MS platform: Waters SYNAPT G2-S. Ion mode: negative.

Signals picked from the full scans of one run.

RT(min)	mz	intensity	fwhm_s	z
4.55	427.219	9.3e2	18	-
4.56	414.271	3.2e3	6	-
4.56	547.255	1.2e3	7	-
4.56	397.186	1.2e3	3	-
4.56	590.295	1.1e3	8	-
4.56	663.319	1.0e3	8	-
4.56	864.456	1.0e3	6	-
4.56	504.241	9.8e2	6	-
4.56	585.362	9.6e2	6	-
4.56	401.157	8.6e2	5	-
4.58	601.295	4.0e3	6	1
4.58	610.319	3.4e3	6	1
4.58	256.062	1.9e3	6	-
4.58	443.225	1.7e3	10	-
4.58	470.261	9.9e2	11	-
4.61	624.261	5.9e3	6	1
4.61	112.986	2.3e3	135	-
4.63	485.271	1.9e3	9	1
4.63	801.350	1.5e3	7	-
4.63	385.208	1.4e3	17	-
4.63	616.293	9.5e2	11	-
4.63	485.238	9.3e2	14	-
4.63	344.183	9.2e2	7	-
4.63	558.321	9.0e2	8	-
4.64	319.138	1.4e3	8	-
4.64	121.030	9.3e2	6	-
4.64	549.233	8.9e2	8	-
4.66	530.271	2.2e3	6	-
4.66	496.324	2.0e3	7	1
4.66	529.332	1.8e3	6	1
4.66	261.126	1.2e3	5	-
4.66	485.232	1.1e3	6	-
4.66	627.381	9.6e2	11	-
4.68	373.208	7.0e3	11	1
4.68	555.277	3.6e3	10	-
4.68	403.218	3.0e3	9	1
4.68	395.190	1.7e3	8	-
4.68	588.298	1.4e3	14	-
4.68	671.370	1.2e3	4	-
4.68	511.250	1.1e3	5	-
4.68	463.176	1.1e3	5	-
4.68	604.295	9.4e2	7	-
4.68	394.161	9.3e2	11	-
4.68	756.384	9.2e2	10	-
4.68	447.208	9.0e2	15	-
4.70	332.124	6.2e3	5	-
4.70	354.106	4.4e3	5	-
4.70	333.132	3.3e3	4	-
4.70	128.036	1.9e3	4	-
4.70	355.112	1.7e3	3	-
4.70	422.094	1.7e3	3	-
4.70	635.306	1.6e3	6	1
4.70	415.219	1.6e3	14	-
4.70	727.406	1.5e3	6	1
4.70	527.247	1.5e3	9	1
4.70	652.328	1.1e3	13	-
4.70	314.114	1.0e3	4	-
4.70	260.103	9.7e2	4	-
4.70	588.256	8.8e2	13	-
4.71	515.282	4.5e3	5	1
4.71	744.422	3.9e3	5	1
4.71	622.280	3.1e3	5	1
4.71	400.219	1.9e3	19	1
4.71	531.277	1.7e3	16	-
4.71	691.324	1.6e3	5	1
4.71	413.241	1.1e3	8	-
4.71	493.238	8.9e2	18	-
4.73	870.501	2.6e3	6	1
4.73	370.161	1.1e3	7	-
4.73	455.223	1.0e3	13	-
4.75	742.408	3.2e3	5	1
4.75	255.088	3.2e3	5	-
4.75	375.130	2.9e3	5	-
4.75	192.067	2.8e3	13	-
4.75	613.365	2.7e3	6	1
4.75	685.362	2.7e3	5	1
4.75	260.054	2.0e3	11	-
4.75	655.340	2.0e3	9	1
4.75	733.372	1.5e3	4	-
4.75	875.421	1.3e3	6	1
4.75	387.165	1.3e3	5	-
4.75	429.082	1.2e3	6	-
4.75	365.180	1.1e3	13	-
4.75	445.207	8.7e2	11	-
4.76	556.308	6.3e3	6	1
4.76	229.156	2.0e3	7	-
4.76	409.206	1.4e3	10	-
4.76	477.193	1.3e3	12	-
4.76	158.082	9.0e2	10	-
4.79	515.318	6.9e3	7	1
4.79	619.282	3.2e3	6	1
4.79	343.198	3.0e3	16	1
4.79	558.324	1.7e3	7	-
4.79	502.251	1.1e3	17	-
4.79	355.197	1.1e3	19	-
4.79	620.283	1.0e3	13	-
4.79	527.282	9.8e2	16	-
4.79	458.252	9.1e2	9	-
4.79	791.398	8.5e2	7	-
4.81	401.181	1.4e3	7	-
